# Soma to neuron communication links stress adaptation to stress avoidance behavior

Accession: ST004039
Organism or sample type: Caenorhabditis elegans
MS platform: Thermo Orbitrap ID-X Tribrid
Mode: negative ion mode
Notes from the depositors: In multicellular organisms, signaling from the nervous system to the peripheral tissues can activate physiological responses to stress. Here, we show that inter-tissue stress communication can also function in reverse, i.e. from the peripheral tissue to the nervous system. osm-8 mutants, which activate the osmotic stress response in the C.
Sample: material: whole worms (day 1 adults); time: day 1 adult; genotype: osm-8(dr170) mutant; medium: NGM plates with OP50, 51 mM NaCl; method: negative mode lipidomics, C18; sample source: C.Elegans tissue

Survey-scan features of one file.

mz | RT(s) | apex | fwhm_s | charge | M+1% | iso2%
798.5641 | 811 | 5.1e4 | 14 | - | - | -
772.5493 | 812 | 2.3e5 | 9 | 1 | 44 | -
868.6065 | 812 | 2.0e5 | 9 | 1 | 57 | -
674.5121 | 812 | 9.6e4 | 9 | - | - | -
736.5283 | 812 | 8.6e4 | 9 | - | - | -
698.5125 | 812 | 7.4e4 | 9 | - | - | -
828.5752 | 812 | 5.9e4 | 8 | - | - | -
437.3059 | 812 | 4.8e4 | 6 | - | - | -
756.5448 | 814 | 1.1e5 | 8 | - | - | -
782.5698 | 814 | 9.5e4 | 9 | 1 | 46 | -
596.5259 | 814 | 7.7e4 | 8 | - | - | -
792.5544 | 814 | 6.6e4 | 6 | - | - | -
836.5414 | 815 | 1.0e5 | 8 | - | - | -
818.5909 | 817 | 2.1e5 | 12 | 1 | 67 | -
810.5649 | 817 | 1.9e5 | 11 | 1 | 58 | -
848.5417 | 817 | 1.3e5 | 9 | 1 | 45 | -
673.5044 | 817 | 4.7e4 | 44 | - | - | -
481.2290 | 817 | 4.4e4 | 38 | - | - | -
302.1326 | 817 | 3.9e4 | 11 | - | - | -
906.6221 | 819 | 1.1e5 | 11 | 1 | 55 | -
628.5527 | 819 | 1.0e5 | 8 | - | - | -
537.3461 | 819 | 3.9e4 | 15 | - | - | -
299.0062 | 819 | 3.8e4 | 18 | - | - | -
713.2884 | 820 | 2.2e5 | 9 | 1 | 28 | -
710.3138 | 820 | 1.4e5 | 9 | 1 | 53 | -
699.5201 | 820 | 9.8e4 | 20 | - | - | -
952.6244 | 820 | 8.7e4 | 6 | 1 | 63 | -
453.4311 | 820 | 4.7e4 | 8 | - | - | -
858.5816 | 820 | 4.6e4 | 9 | - | - | -
416.2005 | 820 | 4.0e4 | 14 | - | - | -
626.5365 | 822 | 1.8e5 | 8 | 1 | 38 | -
566.5152 | 822 | 7.7e4 | 9 | - | - | -
629.5106 | 823 | 4.2e4 | 11 | - | - | -
964.6251 | 825 | 1.5e5 | 11 | 1 | 63 | -
284.1221 | 825 | 4.2e4 | 84 | - | - | -
688.5284 | 826 | 4.6e4 | 9 | - | - | -
288.1170 | 826 | 4.2e4 | 49 | - | - | -
939.6644 | 828 | 2.5e5 | 9 | 1 | 65 | -
690.5077 | 828 | 2.0e5 | 9 | 1 | 47 | -
573.2915 | 828 | 5.6e4 | 199 | - | - | -
477.1975 | 828 | 5.2e4 | 14 | - | - | -
662.5124 | 828 | 4.9e4 | 6 | - | - | -
393.1764 | 828 | 4.5e4 | 20 | - | - | -
471.2962 | 828 | 3.7e4 | 29 | - | - | -
607.3336 | 829 | 5.1e4 | 30 | - | - | -
577.3230 | 829 | 5.1e4 | 61 | - | - | -
439.3427 | 829 | 4.7e4 | 9 | - | - | -
389.1450 | 829 | 4.4e4 | 73 | - | - | -
575.2707 | 829 | 4.4e4 | 8 | - | - | -
451.2547 | 829 | 4.4e4 | 32 | - | - | -
565.2866 | 829 | 4.2e4 | 15 | - | - | -
425.3271 | 831 | 8.4e4 | 29 | - | - | -
355.2124 | 831 | 7.4e4 | 37 | - | - | -
358.1950 | 831 | 6.5e4 | 216 | - | - | -
357.2644 | 831 | 5.9e4 | 114 | - | - | -
429.2856 | 831 | 5.7e4 | 30 | - | - | -
411.2022 | 831 | 5.4e4 | 111 | - | - | -
399.3115 | 831 | 5.4e4 | 11 | - | - | -
800.5796 | 831 | 5.2e4 | 11 | - | - | -
559.3485 | 831 | 4.9e4 | 24 | - | - | -
397.2593 | 831 | 4.8e4 | 32 | - | - | -
367.1760 | 831 | 4.7e4 | 9 | - | - | -
290.1326 | 831 | 4.7e4 | 126 | - | - | -
605.3177 | 831 | 4.3e4 | 20 | - | - | -
339.2174 | 831 | 3.7e4 | 11 | - | - | -
799.5296 | 832 | 1.1e5 | 15 | - | - | -
561.2918 | 832 | 8.3e4 | 27 | - | - | -
443.1921 | 832 | 8.3e4 | 120 | - | - | -
463.2546 | 832 | 8.2e4 | 46 | - | - | -
318.1639 | 832 | 8.0e4 | 142 | - | - | -
531.3174 | 832 | 7.8e4 | 84 | - | - | -
455.2649 | 832 | 6.4e4 | 29 | - | - | -
421.2441 | 832 | 6.1e4 | 167 | - | - | -
404.2005 | 832 | 5.6e4 | 138 | - | - | -
499.2911 | 832 | 5.6e4 | 204 | - | - | -
529.3017 | 832 | 5.5e4 | 38 | - | - | -
491.2132 | 832 | 5.4e4 | 24 | - | - | -
389.2542 | 832 | 5.1e4 | 46 | - | - | -
446.2475 | 832 | 5.1e4 | 24 | - | - | -
435.1870 | 832 | 5.0e4 | 73 | - | - | -
258.1427 | 832 | 4.9e4 | 151 | - | - | -
455.3741 | 832 | 4.7e4 | 47 | - | - | -
257.2122 | 832 | 4.7e4 | 11 | - | - | -
478.2375 | 832 | 4.6e4 | 46 | - | - | -
503.2130 | 832 | 4.0e4 | 73 | - | - | -
491.2861 | 834 | 9.8e4 | 27 | - | - | -
427.1972 | 834 | 9.5e4 | 34 | - | - | -
325.2748 | 834 | 6.1e4 | 209 | - | - | -
388.2056 | 834 | 5.8e4 | 97 | - | - | -
383.3164 | 834 | 5.7e4 | 23 | - | - | -
415.3063 | 834 | 5.3e4 | 40 | - | - | -
813.5284 | 834 | 4.9e4 | 8 | - | - | -
321.1919 | 834 | 4.8e4 | 79 | - | - | -
469.3534 | 834 | 4.7e4 | 43 | - | - | -
270.2155 | 834 | 4.4e4 | 29 | - | - | -
445.1712 | 834 | 4.2e4 | 20 | - | - | -
543.3174 | 834 | 4.1e4 | 26 | - | - | -
453.3585 | 834 | 4.0e4 | 17 | - | - | -
332.1795 | 834 | 4.0e4 | 15 | - | - | -
433.1713 | 834 | 3.9e4 | 62 | - | - | -
